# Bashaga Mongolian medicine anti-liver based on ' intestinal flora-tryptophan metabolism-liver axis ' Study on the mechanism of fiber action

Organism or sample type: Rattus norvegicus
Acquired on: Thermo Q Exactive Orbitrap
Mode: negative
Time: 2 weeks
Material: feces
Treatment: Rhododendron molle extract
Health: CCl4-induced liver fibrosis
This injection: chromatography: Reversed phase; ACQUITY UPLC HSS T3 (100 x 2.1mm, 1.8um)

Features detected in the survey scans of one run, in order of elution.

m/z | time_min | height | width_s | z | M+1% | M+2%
555.242 | 8.10 | 1.0e5 | 13 | - | - | -
451.307 | 8.10 | 8.5e4 | 24 | - | - | -
458.183 | 8.10 | 7.1e4 | 11 | - | - | -
193.815 | 8.10 | 6.3e4 | 65 | - | - | -
511.294 | 8.10 | 6.0e4 | 28 | - | - | -
605.276 | 8.10 | 5.4e4 | 13 | - | - | -
229.916 | 8.10 | 3.5e4 | 39 | - | - | -
405.301 | 8.14 | 6.0e5 | 9 | 1 | 30 | -
489.322 | 8.14 | 1.7e5 | 11 | 1 | 30 | -
513.290 | 8.14 | 1.2e5 | 17 | - | - | -
725.396 | 8.14 | 8.3e4 | 9 | - | - | -
159.859 | 8.14 | 5.2e4 | 22 | - | - | -
473.290 | 8.14 | 4.8e4 | 11 | - | - | -
577.276 | 8.14 | 4.7e4 | 28 | - | - | -
639.395 | 8.14 | 4.3e4 | 15 | - | - | -
175.968 | 8.14 | 3.6e4 | 17 | - | - | -
221.154 | 8.18 | 2.1e5 | 7 | - | - | -
259.816 | 8.18 | 8.5e4 | 61 | - | - | -
504.271 | 8.18 | 8.2e4 | 9 | - | - | -
435.312 | 8.18 | 6.0e4 | 15 | - | - | -
319.228 | 8.18 | 4.7e4 | 22 | - | - | -
332.174 | 8.18 | 2.7e4 | 20 | - | - | -
461.327 | 8.21 | 4.8e5 | 13 | 1 | 25 | -
451.343 | 8.21 | 3.7e5 | 9 | 1 | 29 | -
335.259 | 8.21 | 2.2e5 | 9 | - | - | -
447.348 | 8.21 | 1.4e5 | 11 | 1 | 26 | -
525.324 | 8.21 | 1.3e5 | 15 | - | - | -
369.137 | 8.21 | 8.7e4 | 6 | - | - | -
683.385 | 8.21 | 8.0e4 | 20 | - | - | -
515.305 | 8.21 | 7.6e4 | 13 | - | - | -
655.347 | 8.21 | 6.5e4 | 24 | - | - | -
494.357 | 8.21 | 5.8e4 | 15 | - | - | -
163.846 | 8.21 | 5.5e4 | 48 | - | - | -
322.214 | 8.21 | 3.6e4 | 35 | - | - | -
243.196 | 8.25 | 5.5e5 | 11 | - | - | -
418.263 | 8.25 | 3.6e5 | 9 | - | - | -
489.359 | 8.25 | 1.6e5 | 17 | 1 | 36 | -
469.297 | 8.25 | 1.3e5 | 11 | - | - | -
582.196 | 8.25 | 1.1e5 | 9 | - | - | -
485.290 | 8.25 | 8.8e4 | 11 | - | - | -
584.194 | 8.25 | 6.8e4 | 13 | - | - | -
269.212 | 8.25 | 6.7e4 | 11 | - | - | -
351.185 | 8.25 | 4.9e4 | 9 | - | - | -
624.456 | 8.25 | 4.4e4 | 22 | - | - | -
609.213 | 8.25 | 4.2e4 | 15 | - | - | -
220.873 | 8.25 | 3.4e4 | 48 | - | - | -
763.537 | 8.25 | 3.4e4 | 33 | - | - | -
210.949 | 8.25 | 3.3e4 | 13 | - | - | -
366.940 | 8.25 | 3.2e4 | 15 | - | - | -
353.270 | 8.29 | 5.1e5 | 20 | 1 | 25 | -
491.339 | 8.29 | 2.3e5 | 33 | - | - | -
568.218 | 8.29 | 1.6e5 | 9 | - | - | -
385.237 | 8.29 | 1.6e5 | 9 | - | - | -
445.332 | 8.29 | 1.5e5 | 39 | - | - | -
503.338 | 8.29 | 1.3e5 | 11 | 1 | 36 | -
583.337 | 8.29 | 1.2e5 | 9 | - | - | -
361.238 | 8.29 | 9.5e4 | 11 | - | - | -
724.909 | 8.29 | 9.1e4 | 46 | - | - | -
532.925 | 8.29 | 8.3e4 | 46 | - | - | -
634.333 | 8.29 | 6.8e4 | 9 | - | - | -
394.891 | 8.29 | 6.0e4 | 52 | - | - | -
362.875 | 8.29 | 5.8e4 | 85 | - | - | -
699.913 | 8.29 | 5.7e4 | 30 | - | - | -
341.215 | 8.29 | 5.2e4 | 9 | - | - | -
638.276 | 8.29 | 3.8e4 | 9 | - | - | -
534.922 | 8.29 | 3.4e4 | 22 | - | - | -
231.943 | 8.29 | 3.1e4 | 17 | - | - | -
123.008 | 8.29 | 2.6e4 | 56 | - | - | -
245.895 | 8.32 | 5.4e5 | 59 | - | - | -
417.301 | 8.32 | 3.7e5 | 9 | 1 | 27 | -
373.238 | 8.32 | 3.0e5 | 7 | - | - | -
606.171 | 8.32 | 2.4e5 | 9 | - | - | -
612.207 | 8.32 | 2.0e5 | 7 | - | - | -
366.211 | 8.32 | 1.9e5 | 9 | - | - | -
561.327 | 8.32 | 1.8e5 | 9 | - | - | -
216.880 | 8.32 | 1.6e5 | 19 | - | - | -
432.137 | 8.32 | 1.5e5 | 22 | - | - | -
700.907 | 8.32 | 1.1e5 | 41 | - | - | -
399.254 | 8.32 | 1.1e5 | 7 | - | - | -
218.876 | 8.32 | 9.3e4 | 56 | - | - | -
479.154 | 8.32 | 9.2e4 | 11 | - | - | -
437.312 | 8.32 | 8.7e4 | 9 | - | - | -
443.316 | 8.32 | 8.6e4 | 41 | - | - | -
213.883 | 8.32 | 8.0e4 | 50 | - | - | -
167.836 | 8.32 | 7.5e4 | 33 | - | - | -
277.144 | 8.32 | 6.9e4 | 13 | - | - | -
169.833 | 8.32 | 6.8e4 | 33 | - | - | -
209.833 | 8.32 | 6.8e4 | 59 | - | - | -
506.358 | 8.32 | 6.7e4 | 15 | - | - | -
148.969 | 8.32 | 5.8e4 | 13 | - | - | -
619.421 | 8.32 | 4.5e4 | 26 | - | - | -
405.264 | 8.32 | 4.4e4 | 15 | - | - | -
186.863 | 8.32 | 4.1e4 | 17 | - | - | -
234.855 | 8.32 | 3.8e4 | 35 | - | - | -
524.335 | 8.36 | 3.4e5 | 9 | - | - | -
247.170 | 8.36 | 2.3e5 | 7 | - | - | -
596.393 | 8.36 | 2.0e5 | 19 | 1 | 41 | -
419.280 | 8.36 | 1.2e5 | 17 | - | - | -
426.102 | 8.36 | 1.1e5 | 19 | - | - | -
265.217 | 8.36 | 7.1e4 | 17 | - | - | -
377.270 | 8.36 | 6.5e4 | 24 | - | - | -
157.862 | 8.36 | 6.0e4 | 93 | - | - | -
226.909 | 8.36 | 5.4e4 | 26 | - | - | -
493.301 | 8.36 | 4.6e4 | 22 | - | - | -
477.305 | 8.36 | 4.3e4 | 52 | - | - | -
172.867 | 8.36 | 3.2e4 | 17 | - | - | -
463.343 | 8.39 | 3.0e5 | 30 | - | - | -
526.352 | 8.39 | 1.9e5 | 9 | - | - | -
521.348 | 8.39 | 1.4e5 | 13 | 1 | 33 | -
293.212 | 8.39 | 1.3e5 | 24 | - | - | -
655.479 | 8.39 | 1.1e5 | 33 | 1 | 41 | -
665.407 | 8.39 | 6.7e4 | 11 | - | - | -
469.258 | 8.39 | 6.5e4 | 48 | - | - | -
420.113 | 8.39 | 6.0e4 | 20 | - | - | -
326.188 | 8.39 | 4.9e4 | 61 | - | - | -
761.521 | 8.39 | 3.4e4 | 26 | - | - | -
259.934 | 8.39 | 3.3e4 | 37 | - | - | -
432.319 | 8.39 | 2.9e4 | 17 | - | - | -
841.274 | 8.39 | 2.7e4 | 9 | - | - | -
375.254 | 8.43 | 5.4e5 | 11 | 1 | 26 | -
471.348 | 8.43 | 3.0e5 | 11 | - | - | -
495.315 | 8.43 | 1.4e5 | 17 | 1 | 45 | -
201.801 | 8.43 | 1.3e5 | 83 | - | - | -
439.216 | 8.43 | 1.2e5 | 11 | - | - | -
616.158 | 8.47 | 3.5e5 | 9 | - | - | -
618.155 | 8.47 | 3.0e5 | 9 | - | - | -
466.293 | 8.47 | 1.9e5 | 9 | - | - | -
335.221 | 8.47 | 1.6e5 | 6 | - | - | -
521.290 | 8.47 | 1.0e5 | 11 | - | - | -
455.242 | 8.47 | 8.1e4 | 11 | - | - | -
413.163 | 8.47 | 7.9e4 | 6 | - | - | -
535.270 | 8.47 | 7.3e4 | 30 | - | - | -
620.151 | 8.47 | 7.2e4 | 11 | - | - | -
549.289 | 8.47 | 5.1e4 | 22 | - | - | -
541.319 | 8.47 | 4.0e4 | 57 | - | - | -
127.014 | 8.47 | 3.5e4 | 13 | - | - | -
154.868 | 8.47 | 3.1e4 | 30 | - | - | -
423.189 | 8.47 | 2.8e4 | 11 | - | - | -
132.867 | 8.50 | 6.0e5 | 35 | - | - | -
458.085 | 8.50 | 4.0e5 | 22 | 1 | 22 | 94
380.166 | 8.50 | 3.7e5 | 24 | 1 | 27 | -
536.132 | 8.50 | 3.2e5 | 9 | - | - | -
416.143 | 8.50 | 3.0e5 | 22 | 1 | 30 | 30
429.301 | 8.50 | 2.9e5 | 9 | 1 | 22 | -
538.129 | 8.50 | 2.9e5 | 9 | - | - | -
593.315 | 8.50 | 2.6e5 | 15 | 1 | 46 | -
255.196 | 8.50 | 2.2e5 | 9 | - | - | -
475.216 | 8.50 | 1.9e5 | 9 | - | - | -
482.146 | 8.50 | 1.9e5 | 20 | 1 | 31 | -
465.156 | 8.50 | 1.6e5 | 17 | - | - | -
433.218 | 8.50 | 1.5e5 | 22 | - | - | -
439.285 | 8.50 | 1.5e5 | 9 | - | - | -
497.093 | 8.50 | 1.3e5 | 11 | - | - | -
427.201 | 8.50 | 1.3e5 | 19 | - | - | -
462.079 | 8.50 | 1.2e5 | 22 | - | - | -
449.127 | 8.50 | 1.0e5 | 22 | - | - | -
387.139 | 8.50 | 1.0e5 | 11 | - | - | -
464.346 | 8.50 | 1.0e5 | 17 | - | - | -
504.219 | 8.50 | 1.0e5 | 11 | - | - | -
553.316 | 8.50 | 9.8e4 | 11 | - | - | -
492.297 | 8.50 | 9.2e4 | 6 | - | - | -
177.844 | 8.50 | 8.9e4 | 26 | - | - | -
381.205 | 8.50 | 8.8e4 | 17 | - | - | -
551.395 | 8.50 | 8.5e4 | 43 | - | - | -
442.166 | 8.50 | 8.4e4 | 22 | - | - | -
440.150 | 8.50 | 8.3e4 | 9 | - | - | -
343.230 | 8.50 | 7.7e4 | 15 | - | - | -
396.161 | 8.50 | 7.3e4 | 19 | - | - | -
438.171 | 8.50 | 7.2e4 | 17 | - | - | -
179.841 | 8.50 | 6.6e4 | 26 | - | - | -
329.215 | 8.50 | 6.1e4 | 20 | - | - | -
333.220 | 8.50 | 6.1e4 | 13 | - | - | -
543.099 | 8.50 | 5.9e4 | 13 | - | - | -
434.134 | 8.50 | 5.7e4 | 20 | - | - | -
565.080 | 8.50 | 5.3e4 | 17 | - | - | -
352.171 | 8.50 | 5.1e4 | 13 | - | - | -
414.158 | 8.50 | 5.0e4 | 17 | - | - | -
524.368 | 8.50 | 3.7e4 | 22 | - | - | -
321.244 | 8.50 | 3.7e4 | 33 | - | - | -
502.325 | 8.50 | 3.5e4 | 20 | - | - | -
447.170 | 8.50 | 3.1e4 | 13 | - | - | -
601.411 | 8.54 | 5.1e5 | 9 | 1 | 40 | 10
607.331 | 8.54 | 3.7e5 | 15 | 1 | 46 | -
451.343 | 8.54 | 3.4e5 | 13 | - | - | -
473.327 | 8.54 | 1.5e5 | 13 | 1 | 26 | -
337.238 | 8.54 | 1.1e5 | 30 | - | - | -
426.172 | 8.54 | 1.1e5 | 11 | - | - | -
514.338 | 8.54 | 8.7e4 | 11 | - | - | -
395.173 | 8.54 | 7.3e4 | 13 | - | - | -
398.291 | 8.54 | 6.4e4 | 15 | - | - | -
481.260 | 8.54 | 6.0e4 | 17 | - | - | -
128.034 | 8.54 | 2.8e4 | 13 | - | - | -
328.052 | 8.54 | 2.8e4 | 52 | - | - | -
461.364 | 8.57 | 1.6e5 | 17 | 1 | 36 | -
267.143 | 8.57 | 1.6e5 | 7 | - | - | -
444.313 | 8.57 | 7.4e4 | 9 | - | - | -
379.216 | 8.57 | 5.4e4 | 20 | - | - | -
491.374 | 8.57 | 4.6e4 | 41 | - | - | -
529.352 | 8.57 | 4.0e4 | 17 | - | - | -
525.379 | 8.57 | 3.2e4 | 35 | - | - | -
284.223 | 8.61 | 3.7e5 | 9 | 1 | 24 | -
470.312 | 8.61 | 3.4e5 | 9 | 1 | 32 | -
285.244 | 8.61 | 2.3e5 | 9 | - | - | -
532.182 | 8.61 | 2.0e5 | 13 | - | - | -
483.311 | 8.61 | 1.9e5 | 9 | - | - | -
513.289 | 8.61 | 1.9e5 | 15 | 1 | 31 | -
443.294 | 8.61 | 1.7e5 | 11 | - | - | -
453.322 | 8.61 | 1.2e5 | 11 | - | - | -
277.144 | 8.61 | 1.1e5 | 11 | - | - | -
410.327 | 8.61 | 9.9e4 | 15 | - | - | -
445.293 | 8.61 | 7.5e4 | 24 | - | - | -
508.372 | 8.61 | 5.0e4 | 20 | - | - | -
538.331 | 8.65 | 4.0e5 | 9 | - | - | -
433.296 | 8.65 | 1.6e5 | 17 | - | - | -
554.319 | 8.65 | 1.1e5 | 13 | - | - | -
442.135 | 8.65 | 1.1e5 | 7 | - | - | -
527.303 | 8.65 | 1.0e5 | 22 | - | - | -
419.317 | 8.65 | 8.9e4 | 11 | - | - | -
258.916 | 8.65 | 6.3e4 | 98 | - | - | -
621.436 | 8.65 | 5.8e4 | 89 | - | - | -
446.291 | 8.65 | 5.1e4 | 7 | - | - | -
796.539 | 8.65 | 4.9e4 | 11 | - | - | -
492.109 | 8.65 | 4.8e4 | 52 | - | - | -
479.284 | 8.65 | 3.9e4 | 17 | - | - | -
353.200 | 8.65 | 3.6e4 | 33 | - | - | -
521.383 | 8.65 | 3.5e4 | 30 | - | - | -
333.938 | 8.65 | 2.8e4 | 37 | - | - | -
227.935 | 8.65 | 2.5e4 | 15 | - | - | -
554.346 | 8.68 | 2.2e5 | 9 | 1 | 26 | -
475.327 | 8.68 | 2.0e5 | 9 | - | - | -
604.195 | 8.68 | 1.8e5 | 7 | - | - | -
606.192 | 8.68 | 1.5e5 | 13 | - | - | -
401.270 | 8.68 | 1.5e5 | 9 | - | - | -
535.310 | 8.68 | 1.1e5 | 13 | - | - | -
231.943 | 8.68 | 3.3e4 | 26 | - | - | -
157.011 | 8.68 | 3.1e4 | 13 | - | - | -
564.333 | 8.72 | 2.4e5 | 13 | 1 | 49 | -
568.218 | 8.72 | 1.4e5 | 9 | 1 | 37 | 64
592.362 | 8.72 | 1.0e5 | 9 | - | - | -
163.896 | 8.72 | 9.6e4 | 33 | - | - | -
625.469 | 8.72 | 9.1e4 | 32 | - | - | -
441.301 | 8.72 | 8.6e4 | 11 | - | - | -
610.338 | 8.72 | 4.1e4 | 9 | - | - | -
379.285 | 8.72 | 3.8e4 | 9 | - | - | -
190.014 | 8.72 | 3.5e4 | 24 | - | - | -
215.868 | 8.76 | 1.1e5 | 30 | - | - | -
622.409 | 8.76 | 1.0e5 | 22 | 1 | 43 | -
389.270 | 8.76 | 9.8e4 | 22 | - | - | -
457.297 | 8.76 | 8.1e4 | 26 | - | - | -
374.132 | 8.76 | 5.3e4 | 17 | - | - | -
507.278 | 8.76 | 4.3e4 | 22 | - | - | -
446.336 | 8.76 | 3.2e4 | 28 | - | - | -
182.896 | 8.76 | 2.6e4 | 26 | - | - | -
290.854 | 8.76 | 2.4e4 | 11 | - | - | -
243.196 | 8.79 | 5.0e5 | 9 | - | - | -
385.275 | 8.79 | 4.7e5 | 9 | - | - | -
116.920 | 8.79 | 4.5e5 | 30 | - | - | -
365.237 | 8.79 | 1.1e5 | 13 | - | - | -
129.935 | 8.79 | 9.2e4 | 46 | - | - | -
552.367 | 8.79 | 9.0e4 | 9 | - | - | -
825.424 | 8.79 | 6.2e4 | 11 | - | - | -
543.335 | 8.79 | 3.5e4 | 11 | - | - | -
197.962 | 8.79 | 2.4e4 | 24 | - | - | -
118.926 | 8.83 | 1.8e5 | 54 | - | - | -
134.896 | 8.83 | 7.7e4 | 50 | - | - | -
305.176 | 8.83 | 5.7e4 | 24 | - | - | -
487.306 | 8.83 | 4.5e4 | 15 | - | - | -
163.913 | 8.83 | 4.3e4 | 28 | - | - | -
229.916 | 8.83 | 4.0e4 | 33 | - | - | -
511.273 | 8.83 | 3.2e4 | 17 | - | - | -
189.931 | 8.83 | 2.7e4 | 17 | - | - | -
407.187 | 8.83 | 2.6e4 | 37 | - | - | -
458.067 | 8.83 | 2.6e4 | 9 | - | - | -
450.269 | 8.86 | 5.8e5 | 9 | 1 | 26 | -
349.275 | 8.86 | 5.4e5 | 9 | 1 | 28 | -
445.257 | 8.86 | 2.3e5 | 7 | - | - | -
462.248 | 8.86 | 1.7e5 | 7 | - | - | -
470.312 | 8.86 | 1.7e5 | 9 | - | - | -
507.317 | 8.86 | 1.3e5 | 11 | - | - | -
525.321 | 8.86 | 1.3e5 | 9 | - | - | -
395.153 | 8.86 | 1.0e5 | 13 | - | - | -
605.406 | 8.86 | 8.2e4 | 9 | - | - | -
455.242 | 8.86 | 5.8e4 | 15 | - | - | -
414.127 | 8.86 | 4.8e4 | 13 | - | - | -
518.256 | 8.86 | 3.7e4 | 9 | - | - | -
224.803 | 8.86 | 3.7e4 | 20 | - | - | -
296.231 | 8.86 | 2.7e4 | 17 | - | - | -
173.925 | 8.90 | 1.4e5 | 30 | - | - | -
471.380 | 8.90 | 1.3e5 | 11 | 1 | 29 | -
467.241 | 8.90 | 6.6e4 | 9 | - | - | -
469.296 | 8.90 | 6.2e4 | 24 | - | - | -
332.174 | 8.90 | 3.1e4 | 24 | - | - | -
316.779 | 8.90 | 3.0e4 | 13 | - | - | -
343.893 | 8.90 | 2.8e4 | 28 | - | - | -
295.923 | 8.90 | 2.6e4 | 15 | - | - | -
431.316 | 8.94 | 5.4e5 | 9 | 1 | 30 | -
433.296 | 8.94 | 5.3e5 | 9 | 1 | 28 | -
146.922 | 8.94 | 1.4e5 | 106 | - | - | -
497.292 | 8.94 | 1.2e5 | 26 | 1 | 30 | -
343.231 | 8.94 | 1.1e5 | 11 | - | - | -
667.421 | 8.94 | 9.3e4 | 11 | - | - | -
491.322 | 8.94 | 7.5e4 | 9 | - | - | -
312.255 | 8.94 | 5.7e4 | 15 | - | - | -
119.906 | 8.94 | 5.6e4 | 43 | - | - | -
387.255 | 8.94 | 5.3e4 | 9 | - | - | -
375.221 | 8.94 | 5.1e4 | 19 | - | - | -
605.313 | 8.94 | 4.7e4 | 17 | - | - | -
215.001 | 8.94 | 3.9e4 | 39 | - | - | -
379.216 | 8.94 | 3.9e4 | 9 | - | - | -
165.894 | 8.94 | 3.8e4 | 30 | - | - | -
174.886 | 8.94 | 3.3e4 | 35 | - | - | -
512.313 | 8.94 | 3.2e4 | 9 | - | - | -
495.315 | 8.94 | 3.2e4 | 13 | - | - | -
501.285 | 8.94 | 2.8e4 | 9 | - | - | -
328.098 | 8.97 | 5.7e5 | 7 | - | - | -
500.267 | 8.97 | 1.9e5 | 7 | - | - | -
480.310 | 8.97 | 1.9e5 | 9 | - | - | -
450.299 | 8.97 | 1.4e5 | 13 | - | - | -
554.318 | 8.97 | 1.1e5 | 11 | - | - | -
739.412 | 8.97 | 1.1e5 | 7 | - | - | -
476.278 | 8.97 | 1.0e5 | 13 | - | - | -
384.161 | 8.97 | 9.7e4 | 41 | - | - | -
493.354 | 8.97 | 9.0e4 | 17 | - | - | -
371.244 | 8.97 | 6.4e4 | 9 | - | - | -
116.923 | 8.97 | 6.0e4 | 28 | - | - | -
353.270 | 8.97 | 5.4e4 | 24 | - | - | -
351.254 | 8.97 | 5.3e4 | 17 | - | - | -
574.450 | 8.97 | 4.1e4 | 32 | - | - | -
411.881 | 8.97 | 3.8e4 | 54 | - | - | -
356.130 | 8.97 | 3.6e4 | 26 | - | - | -
115.915 | 8.97 | 3.5e4 | 17 | - | - | -
267.928 | 8.97 | 3.4e4 | 26 | - | - | -
257.846 | 8.97 | 3.3e4 | 11 | - | - | -
396.891 | 8.97 | 2.9e4 | 26 | - | - | -
116.024 | 8.97 | 2.8e4 | 28 | - | - | -
128.034 | 8.97 | 2.5e4 | 24 | - | - | -
116.920 | 9.01 | 5.6e5 | 17 | - | - | -
118.926 | 9.01 | 1.8e5 | 11 | - | - | -
404.280 | 9.01 | 1.4e5 | 11 | - | - | -
537.289 | 9.01 | 8.2e4 | 17 | 1 | 40 | -
326.903 | 9.01 | 6.1e4 | 63 | - | - | -
209.918 | 9.01 | 5.9e4 | 41 | - | - | -
328.904 | 9.01 | 4.6e4 | 28 | - | - | -
338.859 | 9.01 | 4.2e4 | 33 | - | - | -
509.328 | 9.01 | 3.7e4 | 11 | - | - | -
383.189 | 9.01 | 3.6e4 | 15 | - | - | -
519.369 | 9.01 | 3.4e4 | 26 | - | - | -
189.850 | 9.01 | 3.1e4 | 41 | - | - | -
412.192 | 9.01 | 2.9e4 | 26 | - | - | -
534.388 | 9.01 | 2.7e4 | 24 | - | - | -
117.930 | 9.01 | 2.6e4 | 15 | - | - | -
580.333 | 9.05 | 1.8e5 | 11 | - | - | -
488.374 | 9.05 | 1.3e5 | 13 | 1 | 27 | -
496.375 | 9.05 | 1.2e5 | 9 | - | - | -
553.315 | 9.05 | 1.2e5 | 9 | - | - | -
469.332 | 9.05 | 1.0e5 | 11 | - | - | -
430.300 | 9.05 | 1.0e5 | 9 | - | - | -
405.177 | 9.05 | 8.6e4 | 17 | - | - | -
443.317 | 9.05 | 8.2e4 | 11 | - | - | -
429.301 | 9.05 | 5.9e4 | 11 | - | - | -
194.924 | 9.05 | 5.2e4 | 43 | - | - | -
271.228 | 9.08 | 4.4e5 | 9 | - | - | -
463.379 | 9.08 | 4.2e5 | 19 | 1 | 39 | -
363.221 | 9.08 | 1.1e5 | 13 | - | - | -
419.317 | 9.08 | 9.7e4 | 11 | - | - | -
347.259 | 9.08 | 7.4e4 | 22 | - | - | -
410.252 | 9.08 | 6.9e4 | 15 | - | - | -
401.091 | 9.08 | 6.4e4 | 9 | - | - | -
515.060 | 9.08 | 5.4e4 | 15 | - | - | -
442.190 | 9.08 | 5.3e4 | 15 | - | - | -
527.338 | 9.08 | 4.2e4 | 43 | - | - | -
614.536 | 9.08 | 3.3e4 | 13 | - | - | -
112.984 | 9.12 | 4.9e5 | 121 | - | - | -
426.121 | 9.12 | 3.8e5 | 9 | - | - | -
298.239 | 9.12 | 3.1e5 | 11 | - | - | -
462.098 | 9.12 | 3.0e5 | 9 | - | - | -
153.868 | 9.12 | 2.4e5 | 108 | - | - | -
350.125 | 9.12 | 1.9e5 | 11 | - | - | -
419.161 | 9.12 | 1.9e5 | 9 | - | - | -
155.865 | 9.12 | 1.8e5 | 84 | - | - | -
415.179 | 9.12 | 1.7e5 | 6 | - | - | -
331.231 | 9.12 | 1.5e5 | 9 | - | - | -
467.172 | 9.12 | 1.3e5 | 9 | - | - | -
527.304 | 9.12 | 1.1e5 | 30 | - | - | -
667.421 | 9.12 | 1.0e5 | 9 | - | - | -
623.452 | 9.12 | 1.0e5 | 93 | - | - | -
333.135 | 9.12 | 9.0e4 | 13 | - | - | -
179.841 | 9.12 | 7.3e4 | 19 | - | - | -
323.259 | 9.12 | 6.6e4 | 19 | - | - | -
517.057 | 9.12 | 6.2e4 | 11 | - | - | -
285.967 | 9.12 | 4.7e4 | 15 | - | - | -
521.221 | 9.15 | 5.4e5 | 9 | - | - | -
459.348 | 9.15 | 3.9e5 | 13 | 1 | 43 | -
150.888 | 9.15 | 3.2e5 | 28 | - | - | -
536.132 | 9.15 | 3.0e5 | 9 | - | - | -
538.129 | 9.15 | 2.9e5 | 9 | - | - | -
523.221 | 9.15 | 2.8e5 | 9 | - | - | -
118.926 | 9.15 | 2.4e5 | 9 | - | - | -
118.898 | 9.15 | 2.0e5 | 13 | - | - | -
562.223 | 9.15 | 1.2e5 | 9 | - | - | -
